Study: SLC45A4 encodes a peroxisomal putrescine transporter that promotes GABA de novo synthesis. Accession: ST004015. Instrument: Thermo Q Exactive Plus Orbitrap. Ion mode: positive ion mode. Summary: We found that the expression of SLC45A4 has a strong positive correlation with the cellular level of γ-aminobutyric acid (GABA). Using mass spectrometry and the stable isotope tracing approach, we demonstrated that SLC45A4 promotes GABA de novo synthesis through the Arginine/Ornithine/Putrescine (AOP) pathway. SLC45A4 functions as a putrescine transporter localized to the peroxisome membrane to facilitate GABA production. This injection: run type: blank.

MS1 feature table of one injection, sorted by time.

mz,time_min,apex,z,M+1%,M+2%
160.097,15.85,2.2e4,-,-,-
91.055,15.86,2.6e4,-,-,-
271.226,15.86,2.2e4,-,-,-
218.138,15.86,2.1e4,-,-,-
262.897,15.86,4.9e4,-,-,-
204.123,15.86,2.8e4,-,-,-
246.933,15.87,5.1e4,-,-,-
156.077,15.88,4.9e4,-,-,-
244.910,15.88,2.7e4,-,-,-
327.141,15.90,3.1e4,-,-,-
240.915,15.90,2.1e4,-,-,-
85.042,15.91,3.6e4,-,-,-
266.891,15.92,2.3e4,-,-,-
331.247,15.94,2.2e4,-,-,-
85.042,15.96,3.4e4,-,-,-
156.948,15.96,2.1e4,-,-,-
198.112,15.98,2.1e4,-,-,-
262.906,15.98,4.4e4,-,-,-
180.904,15.98,3.7e4,-,-,-
91.054,15.99,3.0e4,-,-,-
284.888,16.00,2.6e4,-,-,-
310.912,16.02,2.1e4,-,-,-
85.042,16.03,3.4e4,-,-,-
333.152,16.03,2.3e4,-,-,-
344.900,16.03,2.5e4,-,-,-
127.112,16.04,2.2e4,-,-,-
256.190,16.05,2.1e4,-,-,-
422.289,16.07,4.0e4,-,-,-
91.055,16.07,2.5e4,-,-,-
305.159,16.07,3.7e4,-,-,-
204.922,16.07,2.8e4,-,-,-
120.089,16.09,2.9e4,-,-,-
266.123,16.09,3.3e4,-,-,-
85.042,16.17,3.4e4,-,-,-
91.055,16.19,2.5e4,-,-,-
271.078,16.21,2.8e4,-,-,-
125.096,16.21,2.2e4,-,-,-
180.102,16.23,2.5e4,-,-,-
91.054,16.23,2.4e4,-,-,-
85.042,16.25,3.7e4,-,-,-
149.128,16.27,2.9e4,-,-,-
259.154,16.28,2.2e4,-,-,-
91.054,16.31,2.7e4,-,-,-
133.097,16.33,4.0e4,-,-,-
135.080,16.35,5.1e4,-,-,-
155.118,16.35,2.2e4,-,-,-
85.042,16.37,3.5e4,-,-,-
111.117,16.38,2.3e4,-,-,-
98.097,16.38,2.1e4,-,-,-
213.167,16.39,2.2e4,-,-,-
116.126,16.41,2.6e4,-,-,-
91.055,16.46,2.8e4,-,-,-
112.095,16.47,2.9e4,-,-,-
85.042,16.49,3.4e4,-,-,-
280.175,16.52,4.7e4,-,-,-
267.171,16.52,2.1e4,-,-,-
288.195,16.53,2.2e4,-,-,-
350.217,16.55,5.2e4,-,-,-
91.054,16.55,2.4e4,-,-,-
85.042,16.57,3.5e4,-,-,-
91.054,16.60,2.4e4,-,-,-
270.884,16.65,2.1e4,-,-,-
358.294,16.66,2.5e4,-,-,-
91.054,16.66,2.5e4,-,-,-
85.042,16.69,3.7e4,-,-,-
138.055,16.70,2.5e4,-,-,-
95.061,16.70,2.3e4,-,-,-
91.054,16.71,2.5e4,-,-,-
117.087,16.72,3.1e4,-,-,-
336.310,16.72,2.4e4,-,-,-
318.263,16.72,2.1e4,-,-,-
85.042,16.73,3.4e4,-,-,-
198.112,16.74,2.1e4,-,-,-
218.138,16.76,2.1e4,-,-,-
154.134,16.77,2.1e4,-,-,-
404.923,16.78,2.1e4,-,-,-
132.121,16.81,2.2e4,-,-,-
85.042,16.82,3.5e4,-,-,-
139.112,16.82,2.4e4,-,-,-
143.107,16.83,2.4e4,-,-,-
315.173,16.83,2.3e4,-,-,-
288.195,16.83,2.1e4,-,-,-
228.159,16.85,3.8e4,-,-,-
91.055,16.85,2.7e4,-,-,-
246.170,16.86,2.1e4,-,-,-
175.133,16.87,2.2e4,-,-,-
124.097,16.89,3.1e4,-,-,-
362.956,16.93,2.1e4,-,-,-
85.042,16.94,3.7e4,-,-,-
91.055,16.94,2.5e4,-,-,-
214.180,16.95,2.1e4,-,-,-
116.986,16.95,2.1e4,-,-,-
187.107,16.97,2.6e4,-,-,-
155.106,16.98,3.6e4,-,-,-
114.055,16.98,2.8e4,-,-,-
183.102,16.98,2.8e4,-,-,-
259.154,17.00,2.3e4,-,-,-
91.054,17.02,2.5e4,-,-,-
230.138,17.02,2.1e4,-,-,-
178.122,17.04,2.1e4,-,-,-
85.042,17.07,3.3e4,-,-,-
91.054,17.08,2.7e4,-,-,-
155.118,17.08,2.2e4,-,-,-
229.235,17.10,2.1e4,-,-,-
143.081,17.10,3.8e4,-,-,-
141.091,17.11,3.1e4,-,-,-
228.123,17.13,2.3e4,-,-,-
85.042,17.17,3.7e4,-,-,-
91.055,17.18,2.6e4,-,-,-
206.089,17.18,2.1e4,-,-,-
376.211,17.18,2.1e4,-,-,-
325.219,17.19,2.3e4,-,-,-
257.099,17.21,4.2e4,-,-,-
85.042,17.21,2.9e4,-,-,-
166.051,17.21,2.1e4,-,-,-
185.117,17.22,3.2e4,-,-,-
91.055,17.22,2.9e4,-,-,-
224.128,17.24,2.1e4,-,-,-
85.042,17.24,3.3e4,-,-,-
120.102,17.29,4.0e4,-,-,-
85.042,17.30,2.9e4,-,-,-
169.126,17.32,2.1e4,-,-,-
376.211,17.33,2.1e4,-,-,-
91.055,17.37,2.7e4,-,-,-
132.077,17.38,2.2e4,-,-,-
216.159,17.38,2.1e4,-,-,-
138.055,17.38,2.2e4,-,-,-
252.180,17.38,2.1e4,-,-,-
169.086,17.39,2.1e4,-,-,-
356.279,17.40,2.1e4,-,-,-
259.154,17.41,2.1e4,-,-,-
344.242,17.42,2.8e4,-,-,-
109.101,17.42,2.9e4,-,-,-
149.096,17.44,2.1e4,-,-,-
353.229,17.44,3.6e4,-,-,-
118.069,17.44,2.6e4,-,-,-
188.128,17.45,4.3e4,-,-,-
137.025,17.45,2.3e4,-,-,-
225.109,17.47,3.1e4,-,-,-
365.135,17.49,2.1e4,-,-,-
85.042,17.50,3.8e4,-,-,-
131.082,17.50,2.8e4,-,-,-
171.101,17.50,2.3e4,-,-,-
127.112,17.50,2.2e4,-,-,-
144.102,17.52,3.3e4,-,-,-
97.065,17.54,2.1e4,-,-,-
230.175,17.58,2.1e4,-,-,-
270.884,17.58,2.6e4,-,-,-
166.051,17.58,2.1e4,-,-,-
91.054,17.59,2.6e4,-,-,-
157.122,17.61,2.1e4,-,-,-
85.042,17.62,3.6e4,-,-,-
111.055,17.64,3.2e4,-,-,-
286.915,17.66,3.8e4,-,-,-
91.054,17.66,2.4e4,-,-,-
132.121,17.66,2.3e4,-,-,-
144.063,17.69,4.1e4,-,-,-
272.956,17.69,2.7e4,-,-,-
91.054,17.70,2.5e4,-,-,-
175.133,17.70,2.2e4,-,-,-
268.998,17.72,2.6e4,-,-,-
202.143,17.72,2.3e4,-,-,-
328.926,17.74,3.0e4,-,-,-
103.087,17.74,2.3e4,-,-,-
175.001,17.74,2.1e4,-,-,-
362.956,17.78,2.3e4,-,-,-
79.022,17.78,2.3e4,-,-,-
376.941,17.80,3.6e4,-,-,-
358.918,17.80,4.2e4,-,-,-
400.305,17.82,3.4e4,-,-,-
444.331,17.82,2.9e4,-,-,-
315.173,17.82,2.6e4,-,-,-
226.930,17.82,2.2e4,-,-,-
125.096,17.82,2.2e4,-,-,-
312.253,17.84,2.6e4,-,-,-
413.265,17.85,4.9e4,-,-,-
91.055,17.85,2.8e4,-,-,-
294.938,17.86,4.6e4,-,-,-
372.319,17.86,2.2e4,-,-,-
306.300,17.86,2.1e4,-,-,-
270.279,17.86,2.1e4,-,-,-
372.065,17.87,4.6e4,-,-,-
111.117,17.87,2.8e4,-,-,-
360.323,17.87,2.3e4,-,-,-
310.912,17.87,2.2e4,-,-,-
304.284,17.88,3.9e4,-,-,-
358.294,17.88,2.1e4,-,-,-
331.002,17.88,4.9e4,-,-,-
374.062,17.88,4.0e4,-,-,-
186.149,17.88,3.3e4,-,-,-
249.184,17.88,2.8e4,-,-,-
95.086,17.88,2.4e4,-,-,-
383.399,17.88,2.2e4,-,-,-
152.070,17.88,2.2e4,-,-,-
464.373,17.89,4.3e4,-,-,-
112.076,17.89,2.7e4,-,-,-
477.368,17.90,3.1e4,-,-,-
286.201,17.90,2.8e4,-,-,-
250.177,17.90,2.7e4,-,-,-
337.212,17.90,2.6e4,-,-,-
